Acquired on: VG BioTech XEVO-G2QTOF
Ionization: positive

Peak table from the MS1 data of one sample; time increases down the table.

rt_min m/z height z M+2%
3.84 137.095 2.9e2 - -
3.84 185.079 2.5e2 - -
3.84 576.281 2.2e2 - -
3.84 604.252 2.2e2 1 -
3.84 387.148 1.8e2 - -
3.84 355.107 1.6e2 - -
3.85 135.116 4.6e2 - -
3.85 592.293 2.5e2 - -
3.85 141.957 1.5e2 - -
3.86 163.109 2.4e2 - -
3.86 471.273 2.3e2 - -
3.86 517.135 2.2e2 - -
3.87 625.387 2.9e2 - -
3.87 267.174 2.9e2 - -
3.87 435.158 2.7e2 - -
3.87 625.299 2.5e2 1 -
3.87 429.166 2.2e2 - -
3.87 123.078 1.8e2 - -
3.87 191.107 1.5e2 - -
3.88 606.274 5.7e2 - -
3.88 429.179 4.0e2 - -
3.88 625.275 2.0e2 - -
3.90 129.054 2.9e2 - -
3.92 309.119 4.8e2 - -
3.92 609.297 3.9e2 - -
3.92 949.247 1.7e2 - -
3.92 757.234 1.7e2 - -
3.96 302.040 3.8e2 - -
3.96 417.163 1.6e2 - -
3.97 329.246 6.0e2 - -
3.97 443.319 4.9e2 - -
3.97 590.278 4.1e2 - -
3.97 505.276 3.7e2 - -
3.97 785.423 3.6e2 - -
3.97 444.317 2.9e2 - -
3.97 599.214 2.6e2 - -
3.97 153.127 2.1e2 - -
3.97 398.187 1.8e2 - -
3.97 139.076 1.7e2 - -
3.97 504.180 1.6e2 - -
3.98 195.065 5.3e2 - -
3.98 167.069 4.1e2 - -
3.98 549.265 2.4e2 - -
3.98 504.205 1.9e2 - -
3.98 505.284 1.9e2 - -
3.98 567.198 1.6e2 - -
3.98 567.172 1.5e2 - -
3.99 503.192 7.2e2 - -
3.99 453.259 5.1e2 - -
3.99 494.237 2.9e2 - -
3.99 207.065 2.7e2 - -
3.99 434.275 2.6e2 - -
3.99 311.129 2.5e2 - -
3.99 587.349 1.9e2 - -
3.99 549.240 1.8e2 - -
3.99 344.153 1.8e2 - -
3.99 163.038 1.7e2 - -
3.99 471.261 1.7e2 - -
3.99 355.100 1.5e2 - -
3.99 109.098 1.3e2 - -
4.00 597.211 3.8e2 - -
4.00 182.081 3.5e2 - -
4.00 731.292 2.6e2 - -
4.00 178.056 2.6e2 - -
4.00 471.280 2.5e2 - -
4.00 252.088 2.3e2 - -
4.00 187.096 2.2e2 - -
4.00 265.157 2.1e2 - -
4.01 387.198 4.6e2 - -
4.01 249.107 3.8e2 - -
4.01 401.152 2.4e2 - -
4.01 369.114 1.3e2 - -
4.02 110.020 2.8e2 - -
4.02 369.190 2.7e2 - -
4.02 569.229 2.1e2 - -
4.03 249.118 3.6e2 - -
4.03 147.120 1.9e2 - -
4.03 624.269 1.9e2 - -
4.03 141.089 1.2e2 - -
4.04 185.079 3.3e2 - -
4.04 513.181 2.8e2 - -
4.04 417.149 2.5e2 - -
4.04 130.964 1.9e2 - -
4.05 158.961 5.5e2 - -
4.05 173.131 4.5e2 - -
4.05 182.190 4.1e2 - -
4.05 467.222 2.9e2 - -
4.05 549.216 2.4e2 - -
4.05 340.106 2.3e2 - -
4.05 219.176 2.3e2 - -
4.05 155.109 1.9e2 - -
4.05 189.129 1.8e2 - -
4.05 649.316 1.3e2 - -
4.07 754.348 5.1e2 - -
4.07 467.235 4.9e2 - -
4.07 427.176 3.6e2 - -
4.07 111.020 2.8e2 - -
4.07 137.096 2.3e2 - -
4.07 610.276 1.7e2 - -
4.07 283.164 1.5e2 - -
4.07 432.257 1.5e2 - -
4.07 201.160 1.3e2 - -
4.11 754.337 6.0e2 1 -
4.11 476.181 5.0e2 - -
4.11 592.384 3.1e2 - -
4.11 425.160 1.9e2 - -
4.11 223.130 1.8e2 - -
4.11 251.126 1.4e2 - -
4.13 314.144 3.7e2 - -
4.13 205.122 1.8e2 - -
4.13 295.099 1.3e2 - -
4.14 419.182 3.6e2 - -
4.14 179.108 2.5e2 - -
4.14 844.274 1.4e2 - -
4.14 319.192 1.3e2 - -
4.15 626.289 3.2e2 - -
4.15 541.360 1.6e2 - -
4.16 423.204 1.4e2 - -
4.20 371.222 1.6e2 - -
4.20 693.219 1.4e2 - -
4.23 435.166 4.8e2 - -
4.23 455.198 2.5e2 - -
4.23 112.017 1.8e2 - -
4.23 341.139 1.3e2 - -
4.25 622.271 3.7e2 - -
4.25 217.158 2.6e2 - -
4.25 467.244 2.4e2 - -
4.25 443.311 1.4e2 - -
4.27 211.168 4.7e2 - -
4.27 565.210 3.9e2 - -
4.27 303.047 3.5e2 - -
4.27 605.367 2.6e2 - -
4.27 479.131 1.3e2 - -
4.29 485.250 4.0e2 - -
4.29 255.161 1.6e2 - -
4.31 611.315 7.3e2 - -
4.31 503.263 4.4e2 - -
4.31 435.250 3.8e2 - -
4.31 471.271 3.1e2 - -
4.31 236.146 3.1e2 - -
4.31 141.089 2.6e2 - -
4.31 163.036 1.3e2 - -
4.35 469.262 4.6e2 - -
4.35 299.237 2.2e2 - -
4.35 179.141 1.8e2 - -
4.35 249.149 1.8e2 - -
4.35 807.427 1.4e2 - -
4.37 585.232 7.2e2 1 -
4.37 405.131 5.8e2 - -
4.37 825.428 5.4e2 - -
4.37 137.095 5.3e2 - -
4.37 309.225 4.2e2 - -
4.37 593.309 3.2e2 - -
4.37 195.061 2.9e2 - -
4.37 303.228 2.6e2 - -
4.37 601.233 2.5e2 - -
4.37 121.101 1.7e2 - -
4.38 487.269 3.3e2 - -
4.38 622.357 3.2e2 - -
4.38 205.069 3.2e2 - -
4.38 345.135 3.1e2 - -
4.38 585.352 2.2e2 - -
4.40 439.288 3.3e2 - -
4.40 269.187 2.4e2 - -
4.40 457.287 2.4e2 - -
4.40 187.098 1.3e2 - -
4.41 158.961 5.9e2 - -
4.41 199.060 5.6e2 - -
4.41 207.063 4.1e2 - -
4.41 178.056 3.7e2 - -
4.41 215.143 3.4e2 - -
4.41 737.324 3.2e2 - -
4.41 267.167 3.0e2 - -
4.41 207.141 2.7e2 - -
4.41 130.967 2.5e2 - -
4.41 465.227 2.2e2 - -
4.41 153.127 1.3e2 - -
4.42 437.261 3.7e2 - -
4.42 549.207 3.4e2 - -
4.42 163.150 3.2e2 - -
4.42 368.166 2.8e2 - -
4.42 219.063 2.6e2 - -
4.42 476.239 2.0e2 - -
4.42 643.284 1.7e2 - -
4.42 147.041 1.6e2 - -
4.43 409.165 4.4e2 - -
4.43 377.168 3.4e2 - -
4.43 640.270 3.2e2 - -
4.43 227.161 1.9e2 - -
4.43 625.158 1.8e2 - -
4.44 604.258 6.0e2 - -
4.44 738.351 5.6e2 - -
4.44 455.281 4.1e2 - -
4.44 251.126 3.4e2 - -
4.44 151.075 2.9e2 - -
4.44 207.070 2.5e2 - -
4.44 623.272 1.7e2 - -
4.44 251.184 1.5e2 - -
4.44 638.251 1.3e2 - -
4.44 171.991 1.1e2 - -
4.45 595.159 4.6e2 - -
4.45 421.268 2.9e2 - -
4.45 340.107 2.7e2 - -
4.45 201.165 2.0e2 - -
4.45 964.255 1.9e2 - -
4.45 183.066 1.3e2 - -
4.49 689.352 3.6e2 - -
4.49 225.151 3.5e2 - -
4.49 549.227 3.5e2 - -
4.49 173.131 3.3e2 - -
4.49 485.244 2.9e2 - -
4.49 713.274 2.6e2 - -
4.49 457.200 2.0e2 - -
4.49 585.219 1.7e2 - -
4.50 441.282 3.7e2 - -
4.50 622.278 3.7e2 - -
4.50 109.100 2.8e2 - -
4.50 595.301 2.3e2 - -
4.50 205.122 2.0e2 - -
4.52 195.064 5.9e2 - -
4.52 505.136 4.0e2 - -
4.52 381.139 2.2e2 - -
4.52 175.154 2.1e2 - -
4.52 287.053 2.0e2 - -
4.52 335.224 1.7e2 - -
4.52 406.198 1.6e2 - -
4.52 112.017 1.3e2 - -
4.53 119.083 3.9e2 - -
4.53 155.106 1.5e2 - -
4.55 567.225 4.5e2 - -
4.55 147.115 3.1e2 - -
4.55 413.176 3.0e2 - -
4.55 575.289 2.9e2 - -
4.55 565.193 1.7e2 - -
4.57 741.362 2.1e2 - -
4.62 641.273 4.6e2 - -
4.62 1110.535 4.3e2 - -
4.62 547.203 4.1e2 - -
4.62 125.058 2.6e2 - -
4.62 451.253 2.2e2 - -
4.65 1065.484 5.9e2 - -
4.65 622.252 1.7e2 - -
4.67 408.287 7.1e2 - -
4.67 427.309 2.3e2 - -
4.67 473.285 1.9e2 - -
4.67 153.088 1.5e2 - -
4.70 455.273 2.3e2 - -
4.74 453.252 3.8e2 - -
4.77 137.096 6.0e2 - -
4.77 549.218 4.3e2 - -
4.77 151.076 4.0e2 - -
4.77 756.326 3.7e2 - -
4.77 552.225 3.0e2 - -
4.77 303.227 2.9e2 - -
4.77 611.158 1.2e2 - -
4.79 187.096 4.1e2 - -
4.79 1064.488 3.9e2 - -
4.79 265.157 2.3e2 - -
4.79 501.228 2.2e2 - -
4.79 233.151 1.4e2 - -
4.79 231.054 1.3e2 - -
4.81 572.259 5.7e2 - -
4.81 195.064 5.0e2 - -
4.81 125.095 4.8e2 - -
4.81 639.381 3.2e2 - -
4.81 882.321 2.5e2 - -
4.84 533.232 3.5e2 - -
4.84 423.254 2.8e2 - -
4.84 287.195 1.7e2 - -
4.84 125.061 1.3e2 - -
4.88 588.265 6.0e2 - -
4.88 421.195 4.9e2 - -
4.91 587.353 6.0e2 - -
4.91 467.238 4.3e2 - -
4.91 567.210 4.3e2 - -
4.91 283.170 3.3e2 - -
4.91 121.100 2.2e2 - -
4.91 235.165 1.9e2 - -
4.91 301.183 1.9e2 - -
4.91 501.253 1.7e2 - -
4.93 271.205 5.2e2 - -
4.93 310.222 5.2e2 - -
4.93 549.200 4.8e2 - -
4.93 565.203 4.5e2 1 -
4.93 622.269 3.1e2 - -
4.93 569.347 2.8e2 - -
4.93 207.136 2.4e2 - -
4.93 109.025 2.2e2 - -
4.95 251.177 6.8e2 - -
4.95 317.214 5.5e2 - -
4.95 367.125 5.2e2 - -
4.95 299.199 4.3e2 - -
4.95 531.201 3.4e2 - -
4.95 109.028 3.3e2 - -
4.95 553.234 3.3e2 - -
5.00 735.325 5.1e2 - -
5.00 207.065 3.7e2 - -
5.00 439.275 3.4e2 - -
5.00 169.047 2.8e2 - -
5.00 301.216 2.7e2 - -
5.00 97.028 2.2e2 - -
5.00 85.028 1.5e2 - -
5.02 421.277 6.6e2 1 -
5.02 784.389 4.6e2 - -
5.02 145.048 4.0e2 - -
5.02 722.347 3.8e2 - -
5.02 435.257 3.4e2 - -
5.02 460.301 3.0e2 - -
5.02 825.443 3.0e2 - -
5.05 663.378 4.0e2 - -
5.05 460.323 3.9e2 - -
5.05 149.132 2.7e2 - -
5.05 552.242 2.5e2 - -
5.05 201.169 2.5e2 - -
5.05 409.130 2.0e2 - -
5.07 253.193 4.4e2 - -
5.07 551.247 3.4e2 - -
5.07 433.231 2.8e2 - -
5.07 171.100 2.7e2 - -
5.07 557.257 2.5e2 - -
5.07 286.225 1.4e2 - -
5.07 307.258 1.2e2 - -
5.12 689.348 4.2e2 - -
5.14 443.276 5.1e2 - -
5.14 285.213 2.1e2 - -
5.14 110.017 1.7e2 - -
5.14 325.277 1.6e2 - -
5.14 458.284 1.3e2 - -
5.15 830.302 5.0e2 - -
5.15 273.221 4.9e2 - -
5.15 517.318 4.6e2 - -
5.15 173.132 2.5e2 - -
5.15 110.021 1.7e2 - -
5.17 550.221 5.3e2 - -
5.17 563.250 4.5e2 - -
5.17 553.244 3.6e2 - -
5.17 203.180 3.5e2 - -
5.17 219.174 2.7e2 - -
5.17 305.241 1.7e2 - -
5.19 550.212 6.9e2 - -
5.19 576.309 6.3e2 - -
5.19 303.231 4.9e2 - -
5.21 159.117 3.2e2 - -
5.21 575.270 2.3e2 - -
5.21 340.110 1.8e2 - -
5.21 109.102 1.7e2 - -
5.24 1055.502 4.1e2 - -
5.24 1194.519 3.5e2 - -
5.24 578.312 2.6e2 - -
5.24 509.188 1.8e2 - -
5.27 531.204 6.4e2 1 -
5.27 305.246 6.1e2 - -
5.27 319.228 5.7e2 - -
5.27 547.255 3.7e2 - -
5.27 111.020 3.7e2 - -
5.27 552.226 2.3e2 - -
5.27 1194.553 1.6e2 - -
5.29 415.232 6.8e2 - -
5.29 1169.478 6.5e2 1 -
5.29 257.189 4.9e2 - -
5.29 551.297 4.0e2 - -
5.29 1172.481 3.9e2 - -
5.29 1053.463 3.6e2 - -
5.29 455.273 3.3e2 - -
5.29 221.189 3.0e2 - -
5.29 1051.455 2.8e2 - -
5.29 831.295 2.7e2 - -
5.29 235.167 1.8e2 - -
5.29 605.374 1.2e2 - -
5.32 151.075 7.2e2 - -
5.32 285.220 6.8e2 1 -
5.32 215.178 4.5e2 - -
5.32 1171.492 4.3e2 - -
5.32 139.077 3.9e2 - -
5.32 233.191 3.8e2 - -
5.32 167.072 2.6e2 - -
5.34 457.288 6.2e2 - -
5.34 1107.506 2.7e2 - -
5.34 618.272 1.7e2 - -
5.38 1005.529 7.0e2 1 -
5.38 1147.425 6.1e2 - -
5.38 107.085 5.2e2 - -
5.38 1153.478 4.4e2 - -
5.38 1151.466 4.2e2 - -
5.38 1053.492 4.1e2 - -
5.38 143.068 2.9e2 - -
5.38 95.085 2.9e2 - -
5.38 628.282 2.7e2 - -
5.38 1006.499 2.7e2 - -
5.41 365.143 3.3e2 - -
5.41 283.205 3.1e2 - -
5.41 1106.520 1.6e2 - -
5.44 1192.465 5.8e2 - -
5.44 547.243 5.4e2 - -
5.44 281.152 5.1e2 - -
5.44 109.065 2.8e2 - -
5.44 1186.478 2.5e2 - -
5.46 1024.531 5.7e2 - -
5.46 639.190 2.9e2 - -
5.46 1194.460 2.7e2 - -
